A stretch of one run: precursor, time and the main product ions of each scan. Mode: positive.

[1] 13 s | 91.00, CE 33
top (50-100%): 90.97
mid (4-15%): 62.01 72.84
low (0-4%): 60.87 62.94 73.90

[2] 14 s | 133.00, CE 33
top (50-100%): 72.88 100.96
high (15-50%): 86.82
mid (4-15%): 85.89 113.91 114.85 132.98
low (0-4%): 88.88 103.82 105.01 116.00

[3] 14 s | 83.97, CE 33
top (50-100%): 83.88

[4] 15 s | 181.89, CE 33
top (50-100%): 134.00
high (15-50%): 132.96 134.92 163.89
mid (4-15%): 135.94 163.19
low (0-4%): 148.96 152.97 154.22 160.90 161.94 164.92 180.12

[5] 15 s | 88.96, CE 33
top (50-100%): 88.84
mid (4-15%): 60.93

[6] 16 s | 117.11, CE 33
top (50-100%): 83.99 117.04
high (15-50%): 60.84 98.90 99.96
mid (4-15%): 69.96 71.85 73.89 84.86 88.02 88.97 97.91
low (0-4%): 55.84 58.89 68.81 70.78 72.85 74.92 86.91

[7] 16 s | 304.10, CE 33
top (50-100%): 287.11
high (15-50%): 199.06 286.41
low (0-4%): 111.11 285.42

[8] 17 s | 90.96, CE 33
top (50-100%): 90.90
mid (4-15%): 60.94 61.86 72.91
low (0-4%): 62.83 73.90

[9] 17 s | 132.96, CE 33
top (50-100%): 72.92 100.87
high (15-50%): 86.83
mid (4-15%): 113.91 114.94 132.99
low (0-4%): 73.91 85.83 88.83 103.83 105.04

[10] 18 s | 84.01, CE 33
top (50-100%): 83.82

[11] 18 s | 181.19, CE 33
top (50-100%): 132.93 133.95
high (15-50%): 135.00 162.99
mid (4-15%): 161.99 163.96
low (0-4%): 132.07 136.03 145.15 149.01 152.05 152.87 160.84

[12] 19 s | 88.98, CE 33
top (50-100%): 88.95
mid (4-15%): 60.86

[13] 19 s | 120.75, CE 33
top (50-100%): 121.01
high (15-50%): 93.03
mid (4-15%): 60.82 73.74 76.79 101.83 102.91
low (0-4%): 71.87 72.89 74.79 75.93 88.94 92.30 100.95 103.87

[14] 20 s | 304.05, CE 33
top (50-100%): 286.89
high (15-50%): 199.15
mid (4-15%): 286.25
low (0-4%): 110.97 285.25

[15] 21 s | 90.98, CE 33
top (50-100%): 90.94
mid (4-15%): 60.89 61.95 72.80
low (0-4%): 62.96 73.95

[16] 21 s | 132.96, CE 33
top (50-100%): 72.83 100.89
high (15-50%): 86.90
mid (4-15%): 86.00 113.94 114.92 132.90
low (0-4%): 73.84 74.92 88.92 96.94 103.84 104.94

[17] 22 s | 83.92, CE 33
top (50-100%): 83.88
low (0-4%): 83.00

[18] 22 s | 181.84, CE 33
top (50-100%): 134.06
high (15-50%): 133.05 135.07 163.98
mid (4-15%): 136.07 163.26
low (0-4%): 148.92 153.10 160.98 161.99 165.03 179.99

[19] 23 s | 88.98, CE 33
top (50-100%): 88.80
mid (4-15%): 60.85
low (0-4%): 70.96

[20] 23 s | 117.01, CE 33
top (50-100%): 83.86
high (15-50%): 60.85 98.92 116.88
mid (4-15%): 69.91 74.02 84.76 87.77 97.94 99.94
low (0-4%): 55.86 57.02 58.74 59.88 68.95 70.95 71.99 72.99 74.95 85.86 88.90

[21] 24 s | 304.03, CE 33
top (50-100%): 286.79
high (15-50%): 199.11
mid (4-15%): 286.14
low (0-4%): 110.96 285.32

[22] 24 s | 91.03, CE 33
top (50-100%): 90.76
mid (4-15%): 61.76 72.84
low (0-4%): 60.78 62.89 72.08 73.96

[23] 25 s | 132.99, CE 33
top (50-100%): 72.80 100.85
high (15-50%): 86.87
mid (4-15%): 85.97 113.88 114.84 133.00
low (0-4%): 73.81 88.89 103.65 104.88 115.94

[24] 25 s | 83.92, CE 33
top (50-100%): 83.83
mid (4-15%): 83.16

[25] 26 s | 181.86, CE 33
top (50-100%): 133.11 134.04
high (15-50%): 135.08 163.92
mid (4-15%): 135.98 163.18
low (0-4%): 148.98 153.13 160.90 162.08 165.09 180.19

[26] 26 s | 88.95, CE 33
top (50-100%): 88.99
mid (4-15%): 60.85

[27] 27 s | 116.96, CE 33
top (50-100%): 83.83
high (15-50%): 60.78 98.85 117.00
mid (4-15%): 69.91 73.93 85.00 87.92 97.91 99.89
low (0-4%): 55.96 56.87 57.95 68.89 70.87 71.76 72.83 74.80 88.97

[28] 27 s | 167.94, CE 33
top (50-100%): 149.97 151.10
high (15-50%): 120.95 149.02
mid (4-15%): 83.91 84.90 122.04 123.02 135.02 138.87 140.02
low (0-4%): 96.87 106.87 108.90 117.94 123.92 125.06 129.85 131.05 132.00 132.96 135.93 137.90 140.98 168.01

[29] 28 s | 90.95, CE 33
top (50-100%): 90.95
mid (4-15%): 60.83 61.81 72.88
low (0-4%): 62.94 73.91

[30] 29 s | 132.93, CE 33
top (50-100%): 72.85 100.91
high (15-50%): 86.97
mid (4-15%): 85.93 113.96 114.86 132.99
low (0-4%): 73.86 74.94 88.82 100.01 103.90 105.03 115.94

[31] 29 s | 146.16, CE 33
top (50-100%): 129.01
high (15-50%): 71.90 74.87
mid (4-15%): 111.98 127.00 146.00
low (0-4%): 57.92 98.95 101.78

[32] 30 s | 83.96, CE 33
top (50-100%): 83.92
low (0-4%): 83.07

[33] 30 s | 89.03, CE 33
top (50-100%): 88.96
mid (4-15%): 60.99

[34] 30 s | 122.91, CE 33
top (50-100%): 104.77
high (15-50%): 123.04
low (0-4%): 78.84 94.95

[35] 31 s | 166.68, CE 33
top (50-100%): 148.84
high (15-50%): 134.86
mid (4-15%): 120.82 123.01 139.00 166.84
low (0-4%): 107.05 138.00 152.90 156.91

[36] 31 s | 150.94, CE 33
top (50-100%): 132.81
mid (4-15%): 150.89
low (0-4%): 122.96

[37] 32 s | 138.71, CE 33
top (50-100%): 92.82 120.91 138.98
high (15-50%): 68.96 119.86
mid (4-15%): 81.02 82.90 93.96 94.90 97.00 108.81 109.91 110.93 126.94 129.37 130.01
low (0-4%): 57.00 82.00 96.02 98.88 100.89 103.05 104.73 107.95 112.73 121.88 128.04

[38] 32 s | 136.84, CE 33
top (50-100%): 117.86 136.90
high (15-50%): 92.99 94.89 109.00 118.85
mid (4-15%): 81.02 88.84 89.94 90.88 103.83 107.23 108.04
low (0-4%): 99.93 102.13

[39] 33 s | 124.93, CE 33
top (50-100%): 106.90 125.01
high (15-50%): 80.84 84.91 92.93 95.68 105.96
mid (4-15%): 66.92 107.90 110.00 119.95
low (0-4%): 71.89

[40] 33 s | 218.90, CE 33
top (50-100%): 200.84
high (15-50%): 218.77

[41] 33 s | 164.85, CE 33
top (50-100%): 132.95 147.01
high (15-50%): 130.82 131.87 146.05
mid (4-15%): 105.96 106.87 117.93 121.10 165.02
low (0-4%): 84.04 85.04 108.04 116.91 118.91 123.09 133.86 135.95 136.93 148.81 149.85 150.89

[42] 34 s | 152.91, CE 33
top (50-100%): 133.88 134.86
mid (4-15%): 107.96 123.95 152.84
low (0-4%): 94.83 106.94 109.06 110.86 120.84 123.00 124.99 136.03 143.40

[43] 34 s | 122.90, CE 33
top (50-100%): 104.75
low (0-4%): 104.11 122.95

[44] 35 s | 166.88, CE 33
top (50-100%): 148.76
mid (4-15%): 134.97 166.86
low (0-4%): 120.99 122.88 139.14

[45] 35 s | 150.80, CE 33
top (50-100%): 132.86
mid (4-15%): 150.85
low (0-4%): 123.02

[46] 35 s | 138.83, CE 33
top (50-100%): 120.79
high (15-50%): 120.02 139.00
mid (4-15%): 68.92 92.87 94.87
low (0-4%): 66.86 78.82 81.03 83.02 97.08 110.06 110.86 118.98 121.92 126.77 128.86 129.64

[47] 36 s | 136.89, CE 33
top (50-100%): 117.80 118.77 136.93
high (15-50%): 92.87 94.85
mid (4-15%): 80.98 89.85 90.90 107.03 109.04 116.73
low (0-4%): 94.03 100.05 101.91 102.87 104.08 104.97 107.85 110.09 121.30 122.82

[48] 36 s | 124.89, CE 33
top (50-100%): 124.74
high (15-50%): 105.83 106.93
low (0-4%): 96.99

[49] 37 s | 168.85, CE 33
top (50-100%): 122.73

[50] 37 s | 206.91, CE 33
top (50-100%): 122.81

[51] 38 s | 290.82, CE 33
top (50-100%): 206.83
low (0-4%): 122.89

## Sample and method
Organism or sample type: Nicotiana tabacum
Method: LC-MS positive ion mode, Thermo LTQ
Material: leaf
Strain: White Burley
Data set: M-CMV infected Nicotiana tabacum
Accession: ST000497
